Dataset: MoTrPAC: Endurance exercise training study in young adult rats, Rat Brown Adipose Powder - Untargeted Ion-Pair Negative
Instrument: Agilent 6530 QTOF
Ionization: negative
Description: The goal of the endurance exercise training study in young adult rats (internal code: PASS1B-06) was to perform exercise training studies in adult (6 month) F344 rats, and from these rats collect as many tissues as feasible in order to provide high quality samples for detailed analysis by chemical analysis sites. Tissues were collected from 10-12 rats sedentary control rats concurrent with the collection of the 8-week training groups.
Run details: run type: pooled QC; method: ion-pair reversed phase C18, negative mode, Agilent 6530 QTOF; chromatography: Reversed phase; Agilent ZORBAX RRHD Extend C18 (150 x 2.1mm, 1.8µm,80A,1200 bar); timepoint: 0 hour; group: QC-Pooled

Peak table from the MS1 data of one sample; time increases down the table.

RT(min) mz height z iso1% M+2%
11.37 1014.154 7.7e3 1 45 25
11.37 1126.120 3.9e3 - - -
11.37 784.149 3.6e3 1 30 -
11.37 1115.642 2.7e3 1 53 -
11.38 1159.102 8.7e3 1 44 21
11.38 836.074 6.7e3 1 27 14
11.38 339.301 4.4e3 - - -
11.38 858.058 2.5e3 1 45 -
11.38 1036.135 2.3e3 1 48 -
11.40 229.941 7.8e3 - - -
11.40 788.089 7.2e3 1 29 -
11.40 873.067 2.4e3 1 18 -
11.42 399.323 8.6e3 1 21 -
11.42 1147.104 2.7e3 - - -
11.43 402.297 6.0e3 1 26 -
11.43 1103.148 5.8e3 - - -
11.43 551.070 2.3e3 2 46 -
11.45 612.947 4.6e3 1 18 -
11.47 1047.273 5.1e3 1 44 17
11.47 560.276 2.8e3 - - -
11.48 868.046 1.0e4 1 28 22
11.48 890.028 3.7e3 1 41 19
11.48 912.009 2.4e3 - - -
11.48 634.929 2.2e3 - - -
11.48 719.908 2.2e3 - - -
11.48 415.211 2.2e3 - - -
11.50 808.117 3.8e3 1 40 -
11.50 422.529 3.0e3 - - -
11.53 1026.153 8.8e3 1 46 26
11.55 366.265 1.1e4 1 25 -
11.55 1048.136 2.9e3 1 44 26
11.55 927.122 2.6e3 - - -
11.55 346.056 2.5e3 - - -
11.57 928.125 2.6e3 1 43 27
11.57 369.240 2.5e3 - - -
11.58 637.287 3.4e3 1 40 -
11.58 866.160 2.8e3 1 34 -
11.58 849.509 2.5e3 2 51 -
11.60 818.012 7.8e3 2 61 -
11.60 1064.130 2.2e3 1 71 30
11.62 1042.148 6.7e3 1 37 20
11.63 784.149 8.9e3 1 31 10
11.65 856.085 6.7e3 1 30 22
11.65 1144.170 6.4e3 1 37 27
11.65 560.591 4.6e3 1 25 -
11.65 357.312 3.9e3 - - -
11.65 1166.151 3.0e3 1 43 36
11.68 477.185 7.2e3 1 19 -
11.70 168.989 6.7e3 - - -
11.75 288.978 5.5e3 - - -
11.75 485.334 3.0e3 1 22 -
11.78 339.302 9.9e3 1 26 -
11.80 201.023 1.1e4 1 8 -
11.82 725.117 6.6e3 2 58 -
11.83 259.001 2.6e3 - - -
11.85 316.921 6.1e3 - - -
11.87 741.810 4.9e3 - - -
11.88 486.876 6.9e3 - - -
11.90 401.899 5.9e3 - - -
11.90 656.832 5.4e3 - - -
11.90 826.787 4.2e3 - - -
11.90 357.312 3.6e3 1 38 -
11.92 571.854 5.9e3 1 7 -
11.92 996.742 3.0e3 - - -
11.92 180.990 2.3e3 - - -
11.93 244.986 3.9e3 - - -
11.93 911.765 3.5e3 - - -
12.00 222.952 5.5e3 - - -
12.00 343.261 3.4e3 1 23 -
12.00 143.992 3.3e3 - - -
12.00 465.988 3.3e3 - - -
12.00 305.023 2.5e3 - - -
12.02 381.010 6.0e3 - - -
12.02 383.984 4.5e3 - - -
12.02 814.753 2.5e3 - - -
12.02 380.941 2.4e3 - - -
12.02 459.971 2.3e3 - - -
12.02 899.730 2.2e3 - - -
12.03 219.977 8.1e3 - - -
12.03 299.006 5.8e3 1 13 12
12.03 377.967 4.0e3 - - -
12.03 463.013 3.9e3 - - -
12.03 301.981 3.4e3 - - -
12.03 644.797 3.2e3 - - -
12.03 729.775 2.9e3 - - -
12.03 559.819 2.7e3 - - -
12.03 538.999 2.5e3 - - -
12.05 310.904 6.4e3 - - -
12.05 374.994 4.4e3 1 17 -
12.05 456.996 3.4e3 - - -
12.07 395.882 6.3e3 - - -
12.07 474.842 2.6e3 - - -
12.12 432.271 7.4e3 1 22 -
12.13 480.860 3.9e3 - - -
12.13 984.708 2.3e3 - - -
12.15 650.815 4.7e3 - - -
12.17 565.837 4.8e3 - - -
12.18 836.150 3.9e3 1 30 22
12.20 820.770 3.6e3 - - -
12.23 905.748 3.0e3 - - -
12.25 735.792 4.0e3 - - -
12.27 389.241 4.9e3 1 26 -
12.30 430.330 3.9e3 1 42 -
12.32 990.725 3.0e3 - - -
12.32 386.230 2.9e3 - - -
12.32 427.355 2.2e3 1 44 -
12.35 210.150 7.0e3 - - -
12.35 381.014 2.2e3 - - -
12.37 408.055 2.4e3 - - -
12.40 249.032 5.0e3 - - -
12.47 414.261 9.6e3 1 29 -
12.47 850.165 6.4e3 1 32 14
12.47 1009.104 3.3e3 1 24 -
12.47 748.155 2.3e3 - - -
12.47 839.149 2.2e3 - - -
12.48 924.127 3.7e3 1 25 -
12.48 1094.083 2.7e3 1 29 -
12.53 230.986 2.3e3 - - -
12.58 294.984 3.7e3 - - -
12.58 387.025 2.4e3 - - -
12.60 463.020 2.5e3 - - -
12.65 597.246 4.3e3 - - -
12.65 343.260 2.7e3 - - -
12.65 760.478 2.3e3 1 58 -
12.65 487.027 2.2e3 - - -
12.67 599.261 3.7e3 1 38 -
12.67 454.050 3.1e3 - - -
12.67 484.375 3.0e3 1 32 -
12.67 499.018 2.3e3 - - -
12.67 405.016 2.3e3 - - -
12.68 391.005 2.3e3 - - -
12.70 294.138 3.6e3 - - -
12.70 541.039 2.2e3 - - -
12.70 415.017 2.2e3 - - -
12.75 453.018 2.3e3 - - -
12.76 527.027 2.7e3 - - -
12.76 495.029 2.5e3 - - -
12.78 465.019 2.7e3 - - -
12.78 423.011 2.4e3 - - -
12.78 709.028 2.2e3 - - -
12.80 373.011 2.2e3 - - -
12.81 501.031 3.4e3 - - -
12.81 609.028 2.9e3 - - -
12.81 445.017 2.3e3 - - -
12.83 425.338 2.4e3 - - -
12.83 409.008 2.2e3 - - -
12.85 864.181 4.6e3 1 35 -
12.85 567.025 2.7e3 - - -
12.85 591.037 2.4e3 1 59 -
12.86 431.288 3.0e3 - - -
12.88 671.032 2.6e3 - - -
12.88 475.017 2.5e3 - - -
12.90 401.338 3.3e3 - - -
12.90 547.031 3.1e3 - - -
12.90 541.031 2.7e3 - - -
12.90 721.038 2.7e3 - - -
12.90 479.021 2.5e3 - - -
12.90 437.023 2.4e3 - - -
12.93 469.024 3.5e3 - - -
12.93 669.033 2.8e3 - - -
12.93 499.019 2.4e3 - - -
12.93 649.024 2.3e3 - - -
12.93 400.245 2.3e3 - - -
12.93 535.027 2.2e3 - - -
12.93 493.025 2.2e3 - - -
12.95 735.036 2.6e3 - - -
12.98 571.032 2.6e3 - - -
12.98 503.022 2.4e3 - - -
13.00 455.016 3.7e3 - - -
13.00 441.006 2.9e3 - - -
13.00 713.035 2.8e3 - - -
13.00 477.019 2.3e3 - - -
13.01 558.328 5.7e3 1 28 -
13.01 428.276 4.0e3 1 32 -
13.01 501.022 3.2e3 - - -
13.01 440.226 2.5e3 - - -
13.03 471.022 2.3e3 - - -
13.05 515.024 3.3e3 - - -
13.05 467.016 2.6e3 - - -
13.05 481.020 2.5e3 - - -
13.05 787.034 2.3e3 - - -
13.06 401.337 3.5e3 - - -
13.06 751.048 2.9e3 - - -
13.06 437.015 2.5e3 - - -
13.08 343.260 2.5e3 - - -
13.11 143.108 5.3e3 - - -
13.11 707.030 3.8e3 - - -
13.11 525.026 3.3e3 - - -
13.11 332.183 3.2e3 - - -
13.11 461.017 2.2e3 - - -
13.13 251.096 1.0e4 - - -
13.13 385.271 4.6e3 - - -
13.13 531.021 4.5e3 - - -
13.13 447.019 2.2e3 - - -
13.15 453.009 2.6e3 - - -
13.15 821.036 2.6e3 - - -
13.16 713.037 3.6e3 1 45 -
13.16 623.027 3.5e3 - - -
13.16 853.040 2.7e3 1 50 -
13.16 459.010 2.5e3 - - -
